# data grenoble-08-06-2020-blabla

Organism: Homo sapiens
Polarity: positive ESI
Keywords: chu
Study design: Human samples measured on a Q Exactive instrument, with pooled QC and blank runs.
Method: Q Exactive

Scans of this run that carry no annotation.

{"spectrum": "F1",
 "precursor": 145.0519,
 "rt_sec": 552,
 "peak_mz": [62.9308, 71.0510, 99.0460, 103.9574, 121.9683, 127.0410, 145.0517],
 "rel_int": [27, 6, 22, 5, 100, 7, 3]}

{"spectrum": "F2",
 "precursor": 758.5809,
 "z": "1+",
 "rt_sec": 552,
 "peak_mz": [60.0825, 71.0748, 86.0984, 98.9861, 104.1091, 125.0019, 184.0762, 758.5803],
 "rel_int": [8, 3, 35, 2, 3, 23, 100, 59]}

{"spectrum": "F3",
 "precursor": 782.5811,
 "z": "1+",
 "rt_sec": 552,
 "peak_mz": [60.0825, 71.0748, 86.0984, 98.9862, 104.1091, 125.0020, 184.0762, 782.5805],
 "rel_int": [7, 4, 38, 3, 2, 23, 100, 71]}

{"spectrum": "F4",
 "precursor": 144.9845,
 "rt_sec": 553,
 "peak_mz": [62.9308, 71.0509, 99.0461, 103.9575, 121.9683, 127.0411, 144.9844],
 "rel_int": [26, 6, 20, 5, 100, 5, 17]}

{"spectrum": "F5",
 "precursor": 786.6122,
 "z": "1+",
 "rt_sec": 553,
 "peak_mz": [60.0825, 71.0748, 86.0984, 98.9862, 104.1091, 125.0020, 184.0763, 185.0798, 786.6104],
 "rel_int": [9, 4, 41, 3, 3, 26, 100, 4, 61]}

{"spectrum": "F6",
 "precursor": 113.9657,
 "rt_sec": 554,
 "peak_mz": [58.0669, 63.9588, 68.0513, 72.0464, 72.9390, 86.0618, 86.0731, 90.0027, 90.9497, 91.0030, 100.0079, 108.9604, 113.9659],
 "rel_int": [4, 3, 29, 7, 100, 7, 29, 4, 31, 27, 8, 10, 15]}

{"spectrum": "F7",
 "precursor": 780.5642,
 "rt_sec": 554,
 "peak_mz": [57.0716, 60.0825, 67.0560, 71.0748, 71.0873, 81.0718, 86.0984, 95.0876, 98.9863, 109.1031, 125.0020, 146.9840, 184.0763, 780.5637],
 "rel_int": [4, 6, 5, 6, 3, 6, 41, 5, 2, 2, 17, 20, 69, 100]}

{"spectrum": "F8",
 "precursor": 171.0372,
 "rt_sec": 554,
 "peak_mz": [55.0560, 72.0462, 72.9390, 78.9989, 83.0874, 89.0729, 89.9419, 97.0096, 120.0257, 130.0100, 130.9685, 148.0208, 148.9794, 171.0371],
 "rel_int": [8, 52, 7, 17, 16, 63, 6, 82, 49, 38, 7, 100, 29, 13]}

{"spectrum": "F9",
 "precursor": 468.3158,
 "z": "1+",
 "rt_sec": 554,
 "peak_mz": [57.0715, 60.0825, 71.0747, 71.0873, 86.0983, 104.1090, 125.0019, 184.0762, 285.2459, 450.3036, 468.3155],
 "rel_int": [3, 11, 2, 2, 35, 69, 16, 66, 3, 2, 100]}

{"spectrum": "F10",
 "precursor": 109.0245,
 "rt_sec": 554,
 "peak_mz": [70.9436, 74.9994, 77.0029, 78.0007, 84.0049, 86.0083, 87.0060, 95.0136, 96.0113, 98.0154, 109.0244],
 "rel_int": [2, 3, 9, 3, 2, 100, 44, 13, 6, 10, 4]}

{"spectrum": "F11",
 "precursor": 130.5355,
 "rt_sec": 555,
 "peak_mz": [56.0512, 60.9882, 67.9366, 71.9313, 78.9990, 84.0463, 84.0827, 85.0087, 88.0061, 94.0140, 97.0097, 108.0248, 120.0256, 125.9632],
 "rel_int": [4, 4, 6, 4, 7, 35, 40, 30, 4, 7, 100, 22, 36, 4]}

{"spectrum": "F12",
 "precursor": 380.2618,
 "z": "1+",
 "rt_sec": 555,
 "peak_mz": [55.0558, 57.0715, 67.0559, 79.0562, 81.0718, 82.0670, 93.0719, 95.0875, 96.0827, 247.2455, 262.2571, 264.2725, 362.2512, 380.2617],
 "rel_int": [2, 2, 4, 6, 4, 28, 7, 3, 6, 5, 4, 100, 8, 15]}

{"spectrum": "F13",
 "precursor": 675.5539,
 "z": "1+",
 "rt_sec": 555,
 "peak_mz": [60.0825, 71.0748, 86.0984, 98.9861, 104.1090, 125.0020, 184.0762, 675.5531],
 "rel_int": [8, 3, 36, 2, 3, 23, 100, 53]}

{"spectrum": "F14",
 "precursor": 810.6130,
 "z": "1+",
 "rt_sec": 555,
 "peak_mz": [60.0825, 71.0748, 86.0984, 98.9862, 104.1090, 125.0019, 184.0762, 810.6118],
 "rel_int": [9, 5, 41, 3, 3, 25, 100, 56]}

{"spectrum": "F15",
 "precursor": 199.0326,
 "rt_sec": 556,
 "peak_mz": [55.9361, 74.0983, 78.9989, 97.0096, 100.0777, 106.9940, 125.0047, 128.9529, 130.0101, 146.9635, 148.0207, 158.0053, 158.9638, 176.0162],
 "rel_int": [5, 15, 10, 21, 5, 38, 100, 9, 6, 9, 11, 44, 5, 35]}

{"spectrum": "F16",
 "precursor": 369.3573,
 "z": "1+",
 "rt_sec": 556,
 "peak_mz": [67.0560, 69.0717, 81.0717, 93.0718, 95.0875, 105.0718, 107.0877, 109.1032, 119.0876, 133.1032, 135.1189, 147.1190, 161.1349, 369.3570],
 "rel_int": [10, 10, 18, 10, 20, 9, 9, 19, 9, 9, 16, 24, 19, 100]}

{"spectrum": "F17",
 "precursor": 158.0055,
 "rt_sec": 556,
 "peak_mz": [55.9362, 78.9989, 97.0096, 106.9940, 112.1141, 120.0257, 125.0047, 130.0102, 148.0208, 158.0053],
 "rel_int": [3, 12, 45, 24, 3, 5, 100, 6, 16, 3]}

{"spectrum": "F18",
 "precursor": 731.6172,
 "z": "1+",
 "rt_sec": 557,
 "peak_mz": [60.0825, 71.0748, 86.0983, 98.9860, 104.1090, 125.0019, 184.0762, 185.0793, 731.6216],
 "rel_int": [8, 3, 36, 3, 5, 22, 100, 3, 46]}

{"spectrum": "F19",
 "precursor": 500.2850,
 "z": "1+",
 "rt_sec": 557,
 "peak_mz": [62.0618, 67.0560, 79.0562, 81.0718, 91.0561, 93.0719, 95.0874, 105.0718, 117.0720, 119.0877, 131.0874, 359.2634, 482.2737, 500.2844],
 "rel_int": [14, 9, 6, 5, 8, 6, 5, 4, 3, 4, 4, 8, 17, 100]}

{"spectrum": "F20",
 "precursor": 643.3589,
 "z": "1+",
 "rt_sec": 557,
 "peak_mz": [84.0827, 91.0562, 105.0719, 117.0719, 120.0829, 126.0935, 129.0720, 131.0876, 135.0826, 169.0998, 250.1627, 447.2704, 625.3476, 643.3583],
 "rel_int": [17, 29, 11, 26, 66, 8, 10, 8, 13, 63, 35, 13, 100, 27]}

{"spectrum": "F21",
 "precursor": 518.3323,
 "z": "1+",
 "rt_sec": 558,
 "peak_mz": [60.0825, 67.0560, 71.0747, 79.0562, 81.0715, 86.0983, 93.0717, 95.0874, 98.9861, 104.1090, 125.0019, 184.0762, 500.3195, 518.3318],
 "rel_int": [16, 2, 5, 2, 2, 44, 2, 2, 2, 71, 23, 78, 2, 100]}

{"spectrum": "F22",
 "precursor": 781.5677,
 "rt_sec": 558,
 "peak_mz": [57.0717, 60.0825, 67.0561, 71.0747, 81.0719, 86.0983, 87.1016, 95.0875, 104.1088, 125.0020, 146.9840, 184.0762, 185.0796, 781.5649],
 "rel_int": [3, 10, 4, 6, 5, 44, 5, 4, 3, 24, 20, 79, 10, 100]}

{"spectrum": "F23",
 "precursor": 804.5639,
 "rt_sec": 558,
 "peak_mz": [57.0716, 67.0560, 71.0747, 71.0873, 81.0718, 86.0983, 91.0561, 95.0876, 146.9839, 184.0762, 256.0074, 313.2781, 621.4969, 804.5631],
 "rel_int": [6, 5, 5, 4, 4, 27, 5, 5, 26, 8, 3, 3, 4, 100]}

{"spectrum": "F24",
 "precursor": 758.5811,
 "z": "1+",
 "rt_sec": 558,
 "peak_mz": [60.0825, 71.0748, 86.0984, 98.9862, 104.1090, 125.0020, 184.0763, 758.5804],
 "rel_int": [9, 4, 38, 3, 3, 24, 100, 64]}

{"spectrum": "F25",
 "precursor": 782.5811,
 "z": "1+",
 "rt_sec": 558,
 "peak_mz": [60.0825, 71.0748, 86.0984, 98.9861, 104.1090, 125.0019, 184.0762, 782.5806],
 "rel_int": [9, 4, 43, 4, 3, 25, 100, 68]}

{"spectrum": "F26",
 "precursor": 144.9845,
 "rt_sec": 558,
 "peak_mz": [62.9308, 71.0509, 99.0460, 103.9575, 121.9683, 127.0410, 144.9845],
 "rel_int": [25, 7, 21, 6, 100, 5, 15]}

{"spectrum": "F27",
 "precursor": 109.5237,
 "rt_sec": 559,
 "peak_mz": [72.9389, 78.0005, 86.0083, 87.0060, 96.0113],
 "rel_int": [3, 10, 6, 100, 14]}

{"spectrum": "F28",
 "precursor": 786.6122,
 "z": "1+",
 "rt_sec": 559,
 "peak_mz": [60.0825, 71.0748, 86.0983, 98.9861, 104.1090, 125.0019, 184.0762, 185.0796, 786.6096],
 "rel_int": [9, 4, 37, 3, 3, 25, 100, 3, 56]}

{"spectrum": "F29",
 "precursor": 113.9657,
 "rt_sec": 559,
 "peak_mz": [56.0474, 68.0513, 69.0716, 72.9390, 79.0564, 86.0619, 86.0732, 86.0988, 90.9498, 91.0029, 100.0080, 108.9603, 113.9660],
 "rel_int": [4, 24, 5, 100, 4, 6, 27, 4, 29, 24, 7, 9, 20]}

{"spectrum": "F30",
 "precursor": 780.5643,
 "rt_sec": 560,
 "peak_mz": [57.0716, 60.0825, 67.0560, 71.0748, 81.0717, 86.0983, 95.0874, 98.9861, 104.1091, 125.0019, 146.9840, 184.0762, 780.5637],
 "rel_int": [3, 8, 4, 6, 4, 44, 3, 2, 3, 21, 14, 82, 100]}

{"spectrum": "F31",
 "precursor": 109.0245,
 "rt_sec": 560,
 "peak_mz": [70.9436, 74.9995, 77.0029, 78.0005, 86.0083, 87.0060, 95.0136, 96.0113, 98.0153, 109.0244],
 "rel_int": [2, 3, 10, 2, 100, 27, 14, 3, 8, 4]}

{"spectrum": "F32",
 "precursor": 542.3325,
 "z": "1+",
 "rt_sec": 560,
 "peak_mz": [60.0825, 67.0561, 71.0748, 79.0562, 86.0984, 91.0561, 98.9863, 104.1090, 125.0019, 184.0762, 524.3165, 542.3323],
 "rel_int": [15, 2, 5, 2, 45, 2, 3, 69, 23, 75, 2, 100]}

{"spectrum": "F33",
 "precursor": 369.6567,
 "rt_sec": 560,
 "peak_mz": [81.0718, 84.0827, 91.0561, 95.0874, 109.1031, 120.0828, 135.1188, 147.1191, 161.1348, 169.0997, 340.1375, 349.1426, 360.6509, 369.6568],
 "rel_int": [38, 42, 83, 44, 29, 24, 29, 41, 30, 66, 46, 100, 38, 25]}

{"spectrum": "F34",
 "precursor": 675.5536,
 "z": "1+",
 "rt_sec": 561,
 "peak_mz": [60.0825, 71.0748, 86.0984, 98.9861, 104.1090, 125.0019, 184.0762, 675.5532],
 "rel_int": [8, 4, 36, 2, 3, 24, 100, 52]}

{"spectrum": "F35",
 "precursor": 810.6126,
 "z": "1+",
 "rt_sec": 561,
 "peak_mz": [60.0825, 71.0748, 86.0984, 98.9861, 104.1090, 125.0019, 184.0762, 810.6119],
 "rel_int": [9, 4, 41, 3, 3, 26, 100, 57]}

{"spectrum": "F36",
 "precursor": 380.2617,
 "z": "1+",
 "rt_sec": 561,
 "peak_mz": [57.0716, 67.0561, 79.0561, 81.0717, 82.0670, 93.0718, 96.0827, 98.0079, 247.2458, 262.2570, 264.2725, 282.2829, 362.2508, 380.2614],
 "rel_int": [3, 4, 6, 3, 23, 7, 5, 6, 6, 4, 100, 3, 8, 15]}

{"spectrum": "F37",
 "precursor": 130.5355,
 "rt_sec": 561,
 "peak_mz": [56.0511, 60.9881, 67.9365, 78.9988, 84.0463, 84.0826, 85.0088, 85.0495, 89.9418, 97.0097, 108.0248, 120.0257, 125.9631, 126.9745],
 "rel_int": [4, 6, 6, 13, 43, 51, 32, 3, 4, 100, 11, 37, 6, 5]}

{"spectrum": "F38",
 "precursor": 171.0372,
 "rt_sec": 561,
 "peak_mz": [55.0559, 70.9968, 72.0462, 72.9389, 78.9989, 83.0874, 89.0729, 97.0096, 120.0257, 130.0101, 140.0550, 148.0208, 148.9793, 171.0368],
 "rel_int": [11, 10, 51, 9, 14, 13, 65, 75, 48, 42, 92, 100, 28, 13]}

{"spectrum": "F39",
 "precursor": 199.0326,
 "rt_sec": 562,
 "peak_mz": [74.0983, 78.9989, 97.0096, 100.0777, 106.9940, 125.0047, 128.9530, 130.0102, 146.9637, 148.0208, 158.0053, 158.9638, 176.0161, 176.9745],
 "rel_int": [16, 9, 23, 5, 41, 100, 10, 7, 11, 12, 50, 7, 42, 6]}

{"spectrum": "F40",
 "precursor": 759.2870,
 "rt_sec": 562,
 "peak_mz": [60.0825, 71.0748, 86.0984, 98.9861, 104.1091, 125.0020, 184.0763, 185.0798, 759.2884],
 "rel_int": [9, 4, 38, 3, 3, 28, 100, 4, 7]}

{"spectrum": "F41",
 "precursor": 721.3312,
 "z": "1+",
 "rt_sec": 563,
 "peak_mz": [70.9968, 91.0563, 98.0079, 117.0719, 140.0551, 158.0660, 171.0977, 197.0774, 250.1630, 268.1516, 296.1472, 426.1906, 721.3304],
 "rel_int": [8, 2, 15, 2, 100, 3, 31, 49, 5, 15, 39, 13, 36]}

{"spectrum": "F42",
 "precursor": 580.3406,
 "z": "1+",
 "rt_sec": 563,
 "peak_mz": [70.9968, 91.0562, 105.0719, 117.0720, 120.0829, 140.0551, 171.0977, 197.0774, 250.1627, 268.1512, 268.1746, 285.2002, 296.1469, 580.3403],
 "rel_int": [5, 8, 4, 11, 7, 91, 26, 51, 24, 16, 9, 8, 4, 100]}

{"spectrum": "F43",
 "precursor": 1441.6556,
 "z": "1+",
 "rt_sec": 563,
 "peak_mz": [70.9968, 91.0563, 98.0079, 117.0720, 140.0551, 158.0659, 171.0978, 181.0819, 197.0774, 250.1632, 268.1516, 296.1471, 426.1908, 721.3306],
 "rel_int": [9, 3, 13, 3, 100, 6, 33, 3, 54, 4, 28, 13, 6, 92]}

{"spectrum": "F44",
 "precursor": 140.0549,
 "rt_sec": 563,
 "peak_mz": [57.9365, 70.9969, 94.0672, 98.9637, 113.0254, 116.9740, 140.0561],
 "rel_int": [31, 6, 4, 4, 2, 100, 2]}

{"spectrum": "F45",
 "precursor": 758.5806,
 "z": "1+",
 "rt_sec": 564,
 "peak_mz": [60.0825, 71.0747, 86.0983, 98.9860, 104.1089, 125.0019, 184.0762, 758.5800],
 "rel_int": [8, 4, 36, 3, 3, 22, 100, 56]}

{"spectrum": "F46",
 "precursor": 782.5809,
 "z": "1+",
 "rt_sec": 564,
 "peak_mz": [60.0825, 71.0748, 86.0984, 98.9861, 104.1090, 125.0019, 184.0762, 782.5804],
 "rel_int": [8, 4, 41, 4, 2, 28, 100, 69]}

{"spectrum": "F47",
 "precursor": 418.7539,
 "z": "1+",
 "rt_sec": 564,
 "peak_mz": [57.0717, 71.0748, 71.0874, 72.9390, 81.0717, 86.0984, 125.0020, 163.0177, 184.0760, 358.1740, 359.1719, 360.1755, 398.7689, 418.7522],
 "rel_int": [13, 15, 13, 10, 9, 78, 25, 23, 14, 9, 100, 14, 14, 10]}

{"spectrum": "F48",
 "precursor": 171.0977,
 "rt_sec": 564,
 "peak_mz": [70.9968, 72.0462, 78.9990, 83.0875, 89.0729, 97.0096, 120.0257, 125.9632, 130.0100, 130.9685, 140.0551, 148.0208, 148.9794, 171.0976],
 "rel_int": [13, 54, 15, 13, 62, 87, 48, 13, 36, 15, 94, 100, 48, 12]}

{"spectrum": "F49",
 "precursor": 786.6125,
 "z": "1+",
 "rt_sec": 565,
 "peak_mz": [60.0825, 71.0748, 86.0984, 98.9861, 104.1091, 125.0019, 184.0762, 185.0800, 786.6100],
 "rel_int": [8, 4, 40, 4, 3, 26, 100, 3, 56]}

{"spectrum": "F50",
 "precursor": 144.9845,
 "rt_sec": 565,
 "peak_mz": [62.9308, 71.0510, 99.0461, 103.9576, 121.9683, 122.0212, 127.0411, 144.9844],
 "rel_int": [27, 7, 28, 5, 100, 2, 7, 20]}

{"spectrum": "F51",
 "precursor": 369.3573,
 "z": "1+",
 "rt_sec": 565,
 "peak_mz": [67.0561, 69.0717, 81.0718, 83.0875, 93.0719, 95.0875, 105.0718, 107.0876, 109.1032, 133.1034, 135.1190, 147.1192, 161.1351, 369.3570],
 "rel_int": [9, 9, 22, 9, 7, 21, 10, 9, 18, 8, 14, 23, 16, 100]}

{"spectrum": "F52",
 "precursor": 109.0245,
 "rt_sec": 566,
 "peak_mz": [67.0560, 74.9997, 77.0029, 86.0083, 87.0060, 95.0136, 96.0112, 98.0153, 109.0247],
 "rel_int": [2, 4, 9, 100, 31, 14, 5, 6, 3]}

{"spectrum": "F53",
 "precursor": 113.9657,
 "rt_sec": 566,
 "peak_mz": [58.0668, 68.0512, 72.0460, 72.9389, 79.0563, 83.0873, 86.0619, 86.0731, 90.9496, 91.0029, 100.0081, 104.0840, 108.9598, 113.9657],
 "rel_int": [6, 28, 6, 100, 4, 5, 5, 28, 38, 33, 9, 5, 7, 20]}

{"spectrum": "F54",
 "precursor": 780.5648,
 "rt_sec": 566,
 "peak_mz": [57.0716, 60.0825, 67.0560, 71.0747, 71.0873, 81.0718, 86.0983, 95.0874, 98.9861, 104.1089, 125.0019, 146.9839, 184.0762, 780.5639],
 "rel_int": [3, 8, 4, 5, 2, 4, 45, 4, 3, 3, 23, 16, 89, 100]}

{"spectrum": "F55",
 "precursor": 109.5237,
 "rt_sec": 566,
 "peak_mz": [78.0005, 86.0083, 87.0060, 96.0113],
 "rel_int": [9, 6, 100, 14]}

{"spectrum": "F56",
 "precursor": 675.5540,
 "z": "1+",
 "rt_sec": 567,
 "peak_mz": [60.0825, 71.0748, 86.0984, 98.9861, 104.1090, 125.0019, 184.0762, 675.5531],
 "rel_int": [8, 3, 36, 3, 3, 22, 100, 49]}

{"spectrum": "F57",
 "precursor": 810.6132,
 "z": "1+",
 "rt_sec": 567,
 "peak_mz": [60.0825, 71.0748, 86.0984, 98.9861, 104.1090, 125.0020, 184.0763, 810.6122],
 "rel_int": [8, 4, 40, 3, 3, 24, 100, 63]}

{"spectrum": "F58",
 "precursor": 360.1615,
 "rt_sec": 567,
 "peak_mz": [70.9968, 91.0562, 98.0079, 99.0116, 117.0719, 120.0828, 138.0393, 169.0819, 195.0617, 250.1631, 266.1361, 268.1737, 285.2006, 294.1314],
 "rel_int": [10, 4, 100, 3, 4, 3, 37, 10, 12, 7, 6, 2, 10, 8]}

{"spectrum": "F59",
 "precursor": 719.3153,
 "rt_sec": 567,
 "peak_mz": [70.9968, 91.0563, 98.0079, 117.0720, 120.0827, 138.0394, 169.0820, 184.0763, 195.0617, 250.1624, 266.1359, 294.1314, 426.1907, 719.3151],
 "rel_int": [8, 3, 17, 3, 2, 100, 27, 4, 47, 4, 12, 45, 23, 39]}

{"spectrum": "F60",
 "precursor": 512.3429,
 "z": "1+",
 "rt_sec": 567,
 "peak_mz": [60.0825, 71.0748, 86.0983, 98.9862, 104.1090, 125.0020, 184.0762, 494.3318, 512.3423],
 "rel_int": [13, 4, 34, 2, 80, 19, 60, 3, 100]}
